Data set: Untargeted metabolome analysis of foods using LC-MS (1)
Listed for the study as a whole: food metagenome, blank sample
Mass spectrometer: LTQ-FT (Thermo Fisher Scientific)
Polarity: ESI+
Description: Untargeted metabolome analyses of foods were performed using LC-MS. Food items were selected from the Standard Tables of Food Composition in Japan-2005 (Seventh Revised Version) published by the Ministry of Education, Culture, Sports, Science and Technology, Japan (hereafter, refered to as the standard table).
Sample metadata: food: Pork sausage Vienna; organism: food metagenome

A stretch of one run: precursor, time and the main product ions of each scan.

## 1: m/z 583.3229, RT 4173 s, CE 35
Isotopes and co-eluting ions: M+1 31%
strong (>30%): 567.4033
medium (5-30%): 566.3425 298.2930 342.2565 431.1060 501.1743 444.1181 343.3499 299.9251 568.3895 341.3958
weak (<5%): 541.0573

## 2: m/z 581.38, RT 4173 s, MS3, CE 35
strong (>30%): 563.3393 566.4760 521.4348 553.1558
medium (5-30%): 564.2902 273.1444 352.4968 522.3962 386.5654 477.9247 449.4578 503.3437 380.2814 480.1414 253.3895 330.2017 452.4214 539.2923

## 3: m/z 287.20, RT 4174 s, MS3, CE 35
strong (>30%): 269.1974 270.1459 272.1645 227.1718
medium (5-30%): 251.9844 240.8965 210.2605 225.0226 229.0412

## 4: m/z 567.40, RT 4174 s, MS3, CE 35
strong (>30%): 343.2133 341.3500 342.2976
medium (5-30%): 409.2681

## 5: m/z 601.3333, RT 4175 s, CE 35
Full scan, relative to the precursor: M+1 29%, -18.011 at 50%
strong (>30%): 582.3786 583.3379
medium (5-30%): 287.0955 288.2884 522.4598 540.5649 568.1049 421.1428 564.4665
weak (<5%): 528.1011 304.2649 530.6651 585.4337 415.5032 404.1644 586.2368

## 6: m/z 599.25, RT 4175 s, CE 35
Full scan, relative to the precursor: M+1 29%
strong (>30%): 581.3293 287.1739
medium (5-30%): 563.4351 403.3544 538.2672 418.4846 584.5528 537.3607
weak (<5%): 582.4417 571.5173

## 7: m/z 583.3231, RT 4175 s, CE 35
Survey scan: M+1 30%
strong (>30%): 567.2788 566.3151 298.2546 297.1785
medium (5-30%): 343.2753 299.2393 342.3156 569.4570 341.3865

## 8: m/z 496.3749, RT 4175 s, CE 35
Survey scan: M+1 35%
strong (>30%): 478.3154 464.1637
medium (5-30%): 447.0661 183.9098 451.0981 450.3951 479.4651 469.5675 452.3489 486.7940 436.7028 414.3166 151.0808 456.2757 311.9150 261.2295 391.3639 172.0903

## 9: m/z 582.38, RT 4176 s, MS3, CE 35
strong (>30%): 567.4091
medium (5-30%): 565.5511 564.1770 568.4261 403.5294 522.7255 538.4343 555.1218 546.2721 345.4204 399.4677 400.5014 459.4739 291.2340 365.9323 416.3645 278.3683
weak (<5%): 537.3704

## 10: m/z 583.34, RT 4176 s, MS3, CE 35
strong (>30%): 565.3294 568.2954 341.4401 539.7558 402.3879 356.0075
medium (5-30%): 343.2111 523.3270 541.2355 494.9273 503.5876 538.0601 566.2318 311.2968 322.9782 519.6088 554.4601 574.3086

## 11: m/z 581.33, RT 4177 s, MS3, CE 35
strong (>30%): 566.3763 563.4024
medium (5-30%): 553.1756 386.2100 521.4478 562.7906 537.5283 539.0571 446.5322 403.2167 503.3972 547.7953 536.5466 550.9995 398.3875

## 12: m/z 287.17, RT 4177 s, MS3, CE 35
strong (>30%): 270.2539 269.1427 227.0534 272.2368
medium (5-30%): 244.1510 252.2103 224.0557 210.1782 214.2883 251.2469
weak (<5%): 259.2225

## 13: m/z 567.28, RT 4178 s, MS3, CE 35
strong (>30%): 343.4532 342.3948 341.3771
medium (5-30%): 549.4026 551.5201 548.4579 344.5349 478.2380 506.3372 268.8678 523.5496
weak (<5%): 351.2996 464.4142 480.3415

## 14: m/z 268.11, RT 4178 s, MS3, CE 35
strong (>30%): 212.0521
medium (5-30%): 252.1902

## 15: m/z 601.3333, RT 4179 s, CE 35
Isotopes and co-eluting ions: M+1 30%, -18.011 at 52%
strong (>30%): 582.4410 583.3209
medium (5-30%): 304.3021 556.5475 591.8283 538.3189 477.4656 516.2659 288.2480 555.2492 341.0012 504.4139 306.2646 564.2248 308.3347 430.9684 305.1633 335.2769

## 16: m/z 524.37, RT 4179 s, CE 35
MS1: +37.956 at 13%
strong (>30%): 506.3585
medium (5-30%): 184.0736
weak (<5%): 507.1426

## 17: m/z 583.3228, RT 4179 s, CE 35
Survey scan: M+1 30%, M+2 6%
strong (>30%): 567.2722 566.2291
medium (5-30%): 298.1387 297.2407 343.3857
weak (<5%): 342.2952

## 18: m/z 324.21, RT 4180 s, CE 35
strong (>30%): 268.1685

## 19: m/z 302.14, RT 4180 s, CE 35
strong (>30%): 175.1059
medium (5-30%): 284.1494

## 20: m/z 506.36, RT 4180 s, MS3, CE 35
strong (>30%): 447.4112
medium (5-30%): 314.4896
weak (<5%): 188.7264

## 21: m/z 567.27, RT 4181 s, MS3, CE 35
strong (>30%): 343.3997 342.3708 341.3187
medium (5-30%): 548.5001 551.2305 509.4756 479.2067 270.0997 373.0522 549.4205 507.4199 521.5280
weak (<5%): 413.5093 450.3972

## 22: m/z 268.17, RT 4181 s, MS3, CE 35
strong (>30%): 212.1072
medium (5-30%): 252.0944

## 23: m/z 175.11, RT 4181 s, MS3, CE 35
strong (>30%): 175.1411

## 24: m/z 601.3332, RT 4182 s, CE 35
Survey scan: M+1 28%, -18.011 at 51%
strong (>30%): 582.4204 583.3223
medium (5-30%): 564.2961 565.1317 419.3107 334.3300 305.3701 540.4133 304.2864
weak (<5%): 527.4083 577.8353 539.1816 557.4356

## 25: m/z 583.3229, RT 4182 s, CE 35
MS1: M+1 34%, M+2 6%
strong (>30%): 565.2684 341.3292
medium (5-30%): 297.2023

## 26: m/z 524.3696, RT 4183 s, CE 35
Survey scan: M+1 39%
strong (>30%): 506.4418
medium (5-30%): 183.9866

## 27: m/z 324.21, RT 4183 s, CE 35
strong (>30%): 268.1356

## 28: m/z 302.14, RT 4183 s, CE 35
strong (>30%): 174.9858
medium (5-30%): 284.2137

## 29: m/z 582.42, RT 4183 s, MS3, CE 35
strong (>30%): 567.3438
medium (5-30%): 568.2263 564.6703 568.8397
weak (<5%): 540.3985

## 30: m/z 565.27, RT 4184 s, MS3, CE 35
strong (>30%): 341.4103

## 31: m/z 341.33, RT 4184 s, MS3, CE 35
strong (>30%): 181.2530 285.3040 154.9494 116.9769

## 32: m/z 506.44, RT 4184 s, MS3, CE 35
strong (>30%): 447.3591
medium (5-30%): 311.3148 488.1992
weak (<5%): 240.5381

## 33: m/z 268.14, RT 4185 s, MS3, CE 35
strong (>30%): 212.0291
medium (5-30%): 252.2206

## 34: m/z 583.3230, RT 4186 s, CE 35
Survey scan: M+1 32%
strong (>30%): 565.2393 341.3282
medium (5-30%): 297.2305

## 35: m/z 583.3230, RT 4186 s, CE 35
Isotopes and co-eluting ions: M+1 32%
strong (>30%): 565.2827 566.2724 297.2209
medium (5-30%): 341.3138 342.3550 298.1824
weak (<5%): 299.2925

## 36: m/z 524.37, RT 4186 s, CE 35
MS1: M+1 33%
strong (>30%): 506.3953
medium (5-30%): 184.0645

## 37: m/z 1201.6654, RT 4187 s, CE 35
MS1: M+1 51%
strong (>30%): 825.4738 660.9813

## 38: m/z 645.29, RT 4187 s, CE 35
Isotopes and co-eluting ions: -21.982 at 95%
strong (>30%): 627.2045 613.0578 581.3472 465.4505 466.7451 601.6531 570.5500 476.1661
medium (5-30%): 560.2324 514.0267 494.0547 565.3203 495.4090 563.4717 517.4892 413.1680 543.3026 379.3040

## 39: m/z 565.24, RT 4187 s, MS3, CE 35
strong (>30%): 341.2925

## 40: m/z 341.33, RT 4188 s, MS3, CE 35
strong (>30%): 285.1939 137.0929 267.2563 111.0947 151.1021
medium (5-30%): 326.0990 124.9013 165.0853 123.1454 135.0646 323.4452 126.9038 265.3409 215.1387 249.2837 109.2572 315.1489 152.5763

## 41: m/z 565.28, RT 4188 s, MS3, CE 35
strong (>30%): 341.3872
weak (<5%): 547.4578 506.3925

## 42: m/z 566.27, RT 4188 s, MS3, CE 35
strong (>30%): 342.4342 341.4175
medium (5-30%): 548.2766 477.2850 507.3140 279.3349 522.3777
weak (<5%): 430.0759

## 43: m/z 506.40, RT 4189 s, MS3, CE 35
strong (>30%): 447.3920
medium (5-30%): 323.3986 311.3566

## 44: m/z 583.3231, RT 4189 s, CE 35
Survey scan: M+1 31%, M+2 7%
strong (>30%): 565.2767 341.3486
medium (5-30%): 297.2267

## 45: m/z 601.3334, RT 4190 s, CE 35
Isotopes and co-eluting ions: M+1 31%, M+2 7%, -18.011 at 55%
strong (>30%): 583.4756 584.3653 404.0377 545.9006 314.3532
medium (5-30%): 565.6984 283.0262 512.7245 306.0046 479.3065 368.2606 570.3451 503.4314 517.5198 421.0468 431.0903 440.4445 599.5305

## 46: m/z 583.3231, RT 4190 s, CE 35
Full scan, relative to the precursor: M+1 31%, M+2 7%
strong (>30%): 566.3382 297.1437 565.3093
medium (5-30%): 341.4147 342.4235 298.2512

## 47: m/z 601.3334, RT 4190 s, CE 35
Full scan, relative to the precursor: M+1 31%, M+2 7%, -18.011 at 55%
strong (>30%): 585.2188 572.3463 396.2420 541.7232 595.1318 584.2756 586.3239
medium (5-30%): 344.0898 450.1478 569.3891 535.3979 561.5979 316.2260 246.1691 513.8303 549.1505 516.3919 544.3658

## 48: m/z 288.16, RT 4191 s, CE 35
strong (>30%): 203.0937

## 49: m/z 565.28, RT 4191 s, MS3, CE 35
strong (>30%): 341.3883

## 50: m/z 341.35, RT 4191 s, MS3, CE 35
strong (>30%): 285.3846 108.8848 265.1722
medium (5-30%): 111.0564 179.1876 123.1918 107.3590 135.1470 223.1675 120.9194 215.2506
weak (<5%): 267.1735

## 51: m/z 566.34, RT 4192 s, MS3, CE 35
strong (>30%): 342.4176 341.3825
medium (5-30%): 548.3105 478.4349

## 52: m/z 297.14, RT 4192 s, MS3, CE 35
strong (>30%): 269.0956 237.1862
medium (5-30%): 251.3040 238.2298 279.2529 252.2137 209.0862 253.0661 255.3738 270.2540
weak (<5%): 242.0839

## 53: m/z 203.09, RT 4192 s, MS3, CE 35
strong (>30%): 175.0484 170.9703 142.9478 188.0588
medium (5-30%): 160.1744 161.0554 115.1314 147.0126 184.8984
weak (<5%): 130.9270

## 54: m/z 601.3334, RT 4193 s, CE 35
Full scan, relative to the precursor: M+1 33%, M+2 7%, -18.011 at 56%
strong (>30%): 584.2771 566.2021 583.2593 439.2455 438.2597
medium (5-30%): 333.3275 585.0685 482.1994 517.3615 537.9973 255.2820 547.3987 420.6782 565.3539 509.2914 371.2313 463.2596
weak (<5%): 556.1701

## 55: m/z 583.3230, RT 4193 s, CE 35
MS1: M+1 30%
strong (>30%): 566.3055 565.2986 297.2454
medium (5-30%): 341.3921 298.2592 299.1893

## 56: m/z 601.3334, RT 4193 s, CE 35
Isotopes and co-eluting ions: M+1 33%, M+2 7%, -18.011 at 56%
strong (>30%): 585.4604 584.8008 594.3249 522.4434 557.3902 272.3131 586.4802
medium (5-30%): 297.0511 502.7979 413.3687 395.2899 267.2644 540.4642 570.1811 509.5728 238.2432 518.8846 580.9283

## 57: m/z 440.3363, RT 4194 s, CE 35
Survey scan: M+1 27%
strong (>30%): 145.0854 243.2953 426.2093 362.8246 327.2504 223.1373 237.2146 270.1232 404.9457 201.2050 172.9659 408.7660 321.4012
medium (5-30%): 399.1366 422.4536 187.0840 363.4493 369.6865

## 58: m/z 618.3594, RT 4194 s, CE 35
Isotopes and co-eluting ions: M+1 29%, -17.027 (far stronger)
strong (>30%): 600.1759 498.4173 610.1764 582.2793
medium (5-30%): 488.5552 588.3254 435.3683 479.5585 363.3025 576.2117 272.2878 591.1362 456.8948 533.5939 545.5090 581.0305 476.1736
weak (<5%): 378.3410

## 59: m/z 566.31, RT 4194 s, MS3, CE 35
strong (>30%): 342.3671 341.4644

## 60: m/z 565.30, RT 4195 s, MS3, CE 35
strong (>30%): 341.4277
medium (5-30%): 548.6396 477.3617

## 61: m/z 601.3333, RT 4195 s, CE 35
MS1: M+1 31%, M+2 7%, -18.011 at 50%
strong (>30%): 583.3574 584.4422
medium (5-30%): 559.0516 359.1988 592.2203 489.8713 432.4788 554.2641 466.2093 357.3192 291.3311 593.4748 548.3471 438.2749 271.2648 567.3278 269.2658 565.4568

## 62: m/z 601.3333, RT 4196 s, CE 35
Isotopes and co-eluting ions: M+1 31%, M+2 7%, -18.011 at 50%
strong (>30%): 585.1486 591.4443 528.5709
medium (5-30%): 488.4390 413.4560 515.3835 490.3962 529.6155 435.2891 543.2880 550.7661 401.2311 358.2607 475.1765 511.1318 400.3669 594.3558 534.5131

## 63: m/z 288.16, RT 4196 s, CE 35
strong (>30%): 203.0715

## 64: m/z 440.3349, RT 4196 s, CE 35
strong (>30%): 422.2159 243.1854 423.3619 161.0697
medium (5-30%): 218.9268 279.2092 134.9222 237.2696 363.2514 148.9983 417.3331 191.0962 273.0333 355.0223 309.3206 253.1620 383.4219 171.0613

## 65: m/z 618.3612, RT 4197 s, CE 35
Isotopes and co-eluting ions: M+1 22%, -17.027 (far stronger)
strong (>30%): 600.2468 505.1567 501.5380 579.8444 404.3353 590.6480
medium (5-30%): 385.2459 329.0966 486.4904 594.5728 586.1818 508.3817 300.3762 557.5024 465.0982 433.3317 538.0468 210.0613

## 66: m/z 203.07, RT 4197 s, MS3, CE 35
strong (>30%): 175.0475 170.9215 142.9443 160.0346 188.0849
medium (5-30%): 160.9877 146.8885 115.0320

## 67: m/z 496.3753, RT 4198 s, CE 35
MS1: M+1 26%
strong (>30%): 478.3394
medium (5-30%): 479.3440 383.0729 454.8608 342.3730 480.4621 437.3212 184.1596 327.2934 482.5914 371.3677 378.9834 424.1090 393.3847 463.7773
weak (<5%): 209.0252 436.0571 481.3388

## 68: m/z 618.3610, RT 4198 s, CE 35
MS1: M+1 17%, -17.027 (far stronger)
strong (>30%): 600.0154 560.7756 459.0916 522.2661 505.4091 480.2609 550.3525 576.6576
medium (5-30%): 601.2794 583.4726 417.4163 447.2408 561.5430 475.5482 497.2967 485.2133 471.3268 470.5742

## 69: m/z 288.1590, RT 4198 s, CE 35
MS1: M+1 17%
strong (>30%): 203.0603
medium (5-30%): 270.9677

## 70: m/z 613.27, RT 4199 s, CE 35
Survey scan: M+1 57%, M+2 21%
strong (>30%): 432.2585 420.2613 585.3698
medium (5-30%): 595.2730 418.4395 347.1732 581.1420 295.1561
weak (<5%): 315.1292

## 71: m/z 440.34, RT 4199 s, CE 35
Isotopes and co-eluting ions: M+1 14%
strong (>30%): 422.1486 145.0057 219.0421 381.3271 281.0831 327.2643 279.0577 243.2368 408.9303
medium (5-30%): 431.3572 163.0652 383.3467 399.0170 395.2487 185.9084 307.3652 391.1685 261.2043

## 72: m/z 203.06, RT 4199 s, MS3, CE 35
strong (>30%): 175.0966 171.0015 160.0096 142.9277 147.0278
medium (5-30%): 114.8106 188.0177 161.0179 126.8970

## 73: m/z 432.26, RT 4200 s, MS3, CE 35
strong (>30%): 417.3189 359.5013
medium (5-30%): 285.2490 244.0742 415.2953 298.3611
weak (<5%): 215.9070

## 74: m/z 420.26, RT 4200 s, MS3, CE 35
strong (>30%): 360.3171 402.2791
medium (5-30%): 267.1296 348.2128 375.4234
weak (<5%): 361.0990 323.2412
